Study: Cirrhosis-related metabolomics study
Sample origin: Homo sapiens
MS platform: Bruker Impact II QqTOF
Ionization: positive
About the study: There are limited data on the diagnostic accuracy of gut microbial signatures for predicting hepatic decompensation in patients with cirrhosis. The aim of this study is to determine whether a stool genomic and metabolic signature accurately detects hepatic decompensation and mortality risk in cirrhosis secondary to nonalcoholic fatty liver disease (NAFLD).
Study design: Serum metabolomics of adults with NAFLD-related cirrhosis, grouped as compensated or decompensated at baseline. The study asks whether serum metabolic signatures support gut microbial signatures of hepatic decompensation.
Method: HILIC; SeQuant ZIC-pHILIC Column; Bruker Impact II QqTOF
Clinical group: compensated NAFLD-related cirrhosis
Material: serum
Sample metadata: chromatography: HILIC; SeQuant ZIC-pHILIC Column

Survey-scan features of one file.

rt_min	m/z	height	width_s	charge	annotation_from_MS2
17.51	918.519	3.8e3	42	1
17.51	713.509	3.7e3	51	2
17.51	336.986	3.4e3	57	-
17.51	597.514	3.1e3	36	-
17.51	897.692	2.5e3	27	-
17.56	268.998	1.1e6	36	1
17.56	104.992	8.6e5	51	-
17.56	186.996	7.5e5	39	1
17.56	515.008	3.6e5	36	1
17.56	433.005	3.4e5	39	1
17.56	597.011	1.9e5	39	1
17.56	679.014	1.3e5	39	1
17.56	351.001	1.2e5	39	1
17.56	761.017	9.3e4	36	1
17.56	843.021	6.5e4	36	1
17.56	925.024	3.0e4	36	1
17.56	638.014	1.8e4	36	1
17.56	761.519	1.2e4	36	1
17.56	795.011	1.1e4	42	2
17.56	966.026	1.1e4	30	1
17.56	713.008	9.8e3	48	-
17.56	884.526	8.7e3	30	1
17.56	877.016	8.2e3	42	1
17.56	966.528	6.0e3	30	1
17.56	631.006	5.1e3	48	1
17.56	993.012	4.4e3	51	1
17.56	877.518	4.1e3	42	-
17.60	720.016	2.5e4	36	2
17.60	802.019	2.5e4	36	1
17.60	802.521	1.2e4	36	1
17.60	843.523	1.1e4	33	2
17.60	187.011	9.1e3	24	-
17.60	672.007	7.3e3	51	2
17.60	638.514	6.9e3	36	1
17.60	1000.021	4.8e3	36	1
17.60	754.512	4.7e3	48	-
17.60	959.520	3.3e3	39	-
17.66	81.031	1.5e4	66	1
17.66	666.001	2.9e3	57	1
17.71	836.514	4.4e3	45	-
17.71	748.004	2.8e3	57	1
17.76	418.989	1.6e4	60	-
17.76	584.000	3.1e3	57	-
18.00	728.002	2.5e3	15	-
18.05	530.982	3.2e4	20	1
18.05	448.979	2.8e4	23	1
18.05	612.985	2.0e4	20	1
18.05	366.975	1.4e4	23	1
18.05	694.987	1.2e4	20	1
18.05	516.967	8.6e3	20	-
18.05	776.989	7.6e3	18	1
18.05	858.993	4.4e3	18	1
18.05	762.976	4.1e3	18	1
18.05	844.979	3.5e3	15	-
18.09	120.967	4.8e4	29	1
18.09	284.972	4.7e4	26	1
18.09	202.970	3.7e4	26	1
18.09	598.969	5.5e3	23	-
18.09	434.963	5.4e3	26	-
18.09	680.972	5.4e3	20	-
18.14	546.956	1.4e4	23	1
18.14	628.959	8.9e3	20	1
18.14	710.961	6.2e3	20	-
18.14	270.956	5.5e3	32	-
18.14	792.966	4.0e3	18	1
18.14	778.949	3.0e3	23	1
18.19	464.953	1.3e4	23	1
18.19	382.949	7.5e3	26	1
18.19	532.941	6.0e3	27	-
18.19	450.937	4.6e3	24	-
18.19	614.943	4.4e3	26	1
18.19	696.945	4.0e3	18	1
18.24	300.946	1.6e4	29	1
18.24	562.930	6.9e3	23	-
18.24	644.933	4.6e3	20	1
18.24	726.935	3.0e3	20	-
18.29	218.943	1.5e4	32	1
18.29	480.927	5.6e3	23	1
18.29	286.930	4.0e3	32	-
18.29	548.914	3.9e3	21	1
18.29	630.917	2.9e3	20	-
18.29	578.903	2.6e3	20	-
18.34	136.941	6.9e4	33	1
18.34	398.924	3.3e3	25	-
18.39	316.920	5.4e3	27	1
18.39	466.912	3.1e3	24	-
18.43	234.917	3.7e3	24	-
18.52	122.925	7.1e3	28	-
18.55	156.043	3.1e3	37	-
22.10	118.087	3.7e3	517	-
25.06	83.022	6.9e3	488	-
27.80	228.196	7.5e3	70	-	C13H26NO2+
27.98	250.178	3.2e3	58	-
29.22	272.969	2.8e3	97	-
29.40	73.065	3.2e3	72	-
33.17	680.481	2.9e3	208	-
